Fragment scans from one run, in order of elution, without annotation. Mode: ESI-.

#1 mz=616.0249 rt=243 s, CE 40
         m/z    Abundance
-------------------------
     59.0139           11
    124.0077          100
    141.0171           13
    201.0718            8
    202.0788           17
    203.0868           18
    206.0106           41
    288.0135            9
    370.0165            5

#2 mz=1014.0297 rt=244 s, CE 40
         m/z    Abundance
-------------------------
     59.0139           35
    141.0170           62
    201.0717           37
    202.0788           93
    203.0867          100
    223.0208            4
    246.9819           25
    305.0236            7
    328.9849           23
    387.0253            5
    410.9855           13
    492.9886            3
    574.9958            4
    656.9954            4
    739.0034            3

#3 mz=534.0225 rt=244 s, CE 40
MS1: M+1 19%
         m/z    Abundance
-------------------------
     59.0139            8
    124.0077          100
    141.0170            7
    201.0720            7
    202.0788           18
    203.0870           15
    206.0105           38
    288.0137            4

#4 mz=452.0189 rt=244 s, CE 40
         m/z    Abundance
-------------------------
     59.0138            5
     79.9575            4
    124.0076          100
    141.0169            3
    201.0718            7
    202.0788           20
    203.0869           19
    206.0106           33

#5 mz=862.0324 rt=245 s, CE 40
         m/z    Abundance
-------------------------
     59.0139           22
    124.0077          100
    141.0170           32
    201.0713           20
    202.0788           52
    203.0870           53
    206.0104           44
    223.0207            4
    288.0135           14
    305.0236            9
    370.0167           23
    452.0202           15

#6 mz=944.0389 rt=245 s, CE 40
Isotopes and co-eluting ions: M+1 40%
         m/z    Abundance
-------------------------
     59.0139           29
    124.0081           80
    141.0171           39
    201.0714           37
    202.0788           84
    203.0869          100
    206.0108           35
    223.0208            4
    270.9417            4
    288.0124           11
    305.0230            8
    370.0161           28
    387.0248            6
    452.0192           17
    534.0242            4
    607.1320            4

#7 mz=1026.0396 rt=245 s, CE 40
         m/z    Abundance
-------------------------
     59.0139           18
    124.0083           34
    141.0170           28
    201.0717           35
    202.0788           84
    203.0871          100
    206.0098           17
    223.0234            4
    270.9444            6
    288.0126            3
    305.0236            8
    370.0157           11
    387.0269            3
    452.0185            9
    534.0194            5

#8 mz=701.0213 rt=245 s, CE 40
         m/z    Abundance
-------------------------
     59.0139           56
    127.0014           38
    141.0172           74
    201.0717           36
    202.0788          100
    203.0870           99
    209.0053            8
    223.0211           14
    291.0068           22
    305.0238           20
    373.0117            8
    387.0266            7

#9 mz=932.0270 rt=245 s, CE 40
         m/z    Abundance
-------------------------
     59.0140           21
    141.0171           33
    201.0718           34
    202.0788          100
    203.0871           95
    223.0201            3
    246.9805           16
    305.0232            4
    328.9831           10
    410.9893            7
    656.9902            4

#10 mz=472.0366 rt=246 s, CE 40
         m/z    Abundance
-------------------------
     59.0139           52
     60.0171           10
     61.0183            9
     61.9886            4
    141.0170           34
    142.0208           19
    143.0213           15
    143.9917            5
    144.0249            7
    201.0718           32
    202.0788           91
    203.0871          100

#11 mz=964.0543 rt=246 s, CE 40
         m/z    Abundance
-------------------------
     59.0139           42
     60.0173            4
    141.0170           61
    142.0203           14
    143.0218           12
    201.0717           37
    202.0788          100
    203.0870           97
    223.0211            6
    305.0234           11
    306.0277            9
    307.0293            6
    308.0331            3
    387.0283            9
    388.0291            9
    389.0323            7
    390.0351            3
    470.0319            3
    471.0339            4
    472.0385            4

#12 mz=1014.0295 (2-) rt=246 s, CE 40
         m/z    Abundance
-------------------------
     59.0139           33
    141.0171           61
    201.0716           35
    202.0788          100
    203.0870           97
    223.0210            8
    246.9815           37
    305.0229           13
    328.9843           24
    387.0268            7
    410.9873           17
    469.0305            4
    492.9941            4
    574.9934            6
    657.0002            4
    739.0085            4

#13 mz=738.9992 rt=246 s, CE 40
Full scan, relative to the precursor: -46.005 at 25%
         m/z    Abundance
-------------------------
     59.0139           43
    141.0170           61
    201.0716           12
    202.0788           31
    203.0870           32
    246.9811          100
    328.9844           51
    410.9874           63
    492.9897            8

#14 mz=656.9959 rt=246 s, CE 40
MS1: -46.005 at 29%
         m/z    Abundance
-------------------------
     59.0139           53
    141.0171           63
    182.9895            5
    201.0718           17
    202.0788           43
    203.0869           46
    246.9813          100
    328.9847           74
    410.9875           46

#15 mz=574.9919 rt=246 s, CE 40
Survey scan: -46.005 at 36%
         m/z    Abundance
-------------------------
     59.0139           80
    141.0172           81
    164.9789            3
    182.9897            7
    201.0715           45
    202.0788           92
    203.0870           98
    219.0828            3
    246.9814           99
    247.0140            4
    328.9845          100
    410.9878           17

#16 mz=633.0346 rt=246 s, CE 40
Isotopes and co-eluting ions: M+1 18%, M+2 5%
         m/z    Abundance
-------------------------
     59.0139           57
    141.0171          100
    201.0719           10
    202.0788           25
    203.0870           23
    223.0203           18
    305.0236           22
    387.0268            4

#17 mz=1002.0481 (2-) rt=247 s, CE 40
         m/z    Abundance
-------------------------
     59.0139           37
    141.0171          100
    201.0714           23
    202.0788           53
    203.0867           55
    223.0198           13
    305.0234           22
    387.0267           16
    469.0324           11
    551.0300            8
    633.0397            5

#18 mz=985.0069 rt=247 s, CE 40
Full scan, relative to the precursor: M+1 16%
         m/z    Abundance
-------------------------
     59.0139           27
    141.0170           61
    182.9888            5
    201.0720           12
    202.0788           30
    203.0866           33
    246.9813          100
    328.9845           54
    410.9876           41
    492.9910           25
    574.9936           29
    656.9955           12

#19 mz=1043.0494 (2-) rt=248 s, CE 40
         m/z    Abundance
-------------------------
     59.0139           28
    141.0171          100
    201.0720            6
    202.0788           18
    203.0871           17
    223.0202           15
    305.0235           17
    387.0266           27
    469.0296           19
    551.0323           14
    633.0366            5

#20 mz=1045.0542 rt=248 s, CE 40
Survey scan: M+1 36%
         m/z    Abundance
-------------------------
     59.0138           52
     60.0172            4
    141.0169          100
    142.0203           15
    143.0214           13
    201.0721            9
    202.0788           26
    203.0865           27
    223.0194            9
    305.0232           16
    306.0276            5
    307.0285            5
    387.0265           21
    388.0307            8
    389.0312           11
    469.0289            8
    470.0322            5
    471.0323            7
    553.0334            4

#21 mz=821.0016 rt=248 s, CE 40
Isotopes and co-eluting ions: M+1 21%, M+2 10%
         m/z    Abundance
-------------------------
     59.0139           33
    141.0171           57
    182.9889            3
    201.0717            8
    202.0788           19
    203.0870           20
    246.9814          100
    328.9846           43
    410.9877           67
    492.9907           17
    574.9935            8

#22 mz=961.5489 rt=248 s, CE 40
         m/z    Abundance
-------------------------
     59.0139           44
    141.0171          100
    201.0714            9
    202.0788           20
    203.0867           22
    223.0201           13
    305.0234           28
    387.0266           30
    469.0304           13

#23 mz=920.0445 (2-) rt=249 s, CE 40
         m/z    Abundance
-------------------------
     59.0140           18
    101.0994            3
    141.0171           33
    201.0717           37
    202.0788           91
    202.1028            4
    203.0871          100
    223.0208            6
    249.5596            4
    305.0248            8
    387.0272            6
    469.0300            4
    527.4496            4
   1009.7891            3
   1298.6104            3

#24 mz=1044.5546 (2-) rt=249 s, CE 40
         m/z    Abundance
-------------------------
     59.0139           34
    141.0171          100
    142.0204           17
    201.0716            7
    202.0788           20
    203.0871           20
    223.0202           13
    224.0238            4
    305.0233           14
    306.0266            7
    387.0262           19
    388.0301           10
    469.0296           13
    470.0338            9
    551.0342            6
    552.0337            7
    634.0389            3

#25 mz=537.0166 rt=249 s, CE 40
         m/z    Abundance
-------------------------
     59.0138           39
    127.0013           36
    141.0170           49
    201.0718           36
    202.0788           93
    202.9787            3
    203.0869          100
    209.0040            7
    223.0204            9
    291.0072            9

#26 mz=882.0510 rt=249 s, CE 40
         m/z    Abundance
-------------------------
     59.0139           50
     60.0173            7
    141.0170           64
    142.0204           18
    143.0209           15
    201.0717           40
    202.0788           87
    202.9774            4
    203.0870          100
    220.8927            3
    223.0208           12
    224.0227            5
    305.0227           14
    306.0280            7
    307.0287            8
    387.0273            8
    388.0314           11
    389.0338           11
    390.0339            8

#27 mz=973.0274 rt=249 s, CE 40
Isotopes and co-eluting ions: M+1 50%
         m/z    Abundance
-------------------------
     59.0139           36
    141.0170           64
    201.0713           37
    202.0788           94
    203.0868          100
    223.0207            6
    246.9815           31
    305.0240           12
    328.9841           17
    387.0266            4
    410.9864            8
    480.9948            3
    574.9918            6

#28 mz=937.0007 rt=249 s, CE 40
         m/z    Abundance
-------------------------
     59.0139           15
    116.9726           45
    118.0518            3
    141.0170           19
    201.0714           42
    202.0788           99
    203.0872          100
    280.9790           17
    305.0254            6
    362.9824           20
    444.9835            9
    526.9883            5

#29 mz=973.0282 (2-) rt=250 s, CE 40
         m/z    Abundance
-------------------------
     59.0139           37
    141.0171           74
    201.0716           41
    202.0788           92
    203.0871          100
    223.0208           10
    235.9729            3
    246.9809           30
    297.1661            3
    305.0234           12
    328.9850           25
    387.0264            9
    410.9899           15
    481.9824            3
    656.9991            4
    739.0007            4
   1699.9795            4

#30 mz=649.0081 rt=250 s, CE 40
         m/z    Abundance
-------------------------
     51.9108            3
     59.0139           60
    141.0170           82
    201.0721           39
    202.0788           88
    203.0870          100
    223.0199           14
    305.0240           16
    380.4309            3

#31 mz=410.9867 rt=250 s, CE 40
         m/z    Abundance
-------------------------
     59.0139           98
    141.0171           71
    164.9785            3
    182.9886            5
    201.0718           44
    201.8557            3
    202.0788           90
    203.0528            4
    203.0610            4
    203.0870           95
    246.9814          100
    328.9839           22
    405.1969            4

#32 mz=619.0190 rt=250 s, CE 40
         m/z    Abundance
-------------------------
     59.0139           56
    127.0013           38
    141.0171           79
    201.0714           41
    202.0788           99
    203.0868          100
    209.0043            7
    209.0538            3
    214.8095            4
    223.0210           12
    232.2471            3
    244.8948            3
    291.0078           16
    305.0240           10
    373.0112            7

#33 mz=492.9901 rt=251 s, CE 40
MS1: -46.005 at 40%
         m/z    Abundance
-------------------------
     59.0139           47
    141.0170           40
    182.9890            5
    201.0716           39
    202.0788           94
    203.0867          100
    246.9813           53
    328.9843           45

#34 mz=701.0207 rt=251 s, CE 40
         m/z    Abundance
-------------------------
     59.0139           32
    127.0015           20
    127.0517            3
    141.0171           42
    201.0718           33
    202.0788           90
    203.0870          100
    209.0045            6
    223.0196            8
    291.0072           11
    305.0239           10
    373.0115            5

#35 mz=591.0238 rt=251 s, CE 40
         m/z    Abundance
-------------------------
     59.0139           22
    141.0171           34
    201.0716           40
    202.0788          100
    203.0870          100
    223.0197            6
    263.0118            3
    305.0238            4
    345.0174            4

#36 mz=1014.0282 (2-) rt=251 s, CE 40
         m/z    Abundance
-------------------------
     59.0138           21
    141.0170           47
    201.0713           44
    202.0788          100
    203.0869           99
    223.0210            4
    246.9812           21
    305.0240            9
    328.9837           15
    387.0267            7
    410.9879           11
    574.9939            5
    656.9926            5
    738.9938            5
    821.0086            3

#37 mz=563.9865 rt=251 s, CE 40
         m/z    Abundance
-------------------------
     59.0139           60
    102.9500            4
    141.0172           22
    191.9843            7
    201.0718           41
    202.0788           98
    203.0870          100
    235.9733           41
    317.9785            8
    399.9879            4

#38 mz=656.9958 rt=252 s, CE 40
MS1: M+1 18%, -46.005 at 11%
         m/z    Abundance
-------------------------
     59.0139           60
    141.0170           69
    182.9894            5
    201.0714           19
    202.0788           43
    203.0867           49
    246.9812          100
    328.9845           83
    410.9878           51

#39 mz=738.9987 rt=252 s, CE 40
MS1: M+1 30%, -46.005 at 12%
         m/z    Abundance
-------------------------
     59.0139           46
    141.0170           64
    182.9892            4
    201.0715           14
    202.0788           31
    203.0867           35
    246.9812          100
    328.9846           52
    410.9875           62
    492.9892            9

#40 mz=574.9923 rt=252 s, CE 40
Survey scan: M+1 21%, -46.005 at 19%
         m/z    Abundance
-------------------------
     59.0139           83
    141.0171           81
    182.9895            7
    201.0716           35
    202.0788           89
    203.0871           86
    246.9815           96
    328.9849          100
    329.0349            4
    410.9865           17

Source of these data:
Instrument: Thermo Orbitrap Exploris 120
Run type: pooled QC
This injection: chromatography: HILIC; Atlantis Premier BEH Z-HILIC Column (2.1 × 100 mm, 1.7 μm); material: Colon
Dataset: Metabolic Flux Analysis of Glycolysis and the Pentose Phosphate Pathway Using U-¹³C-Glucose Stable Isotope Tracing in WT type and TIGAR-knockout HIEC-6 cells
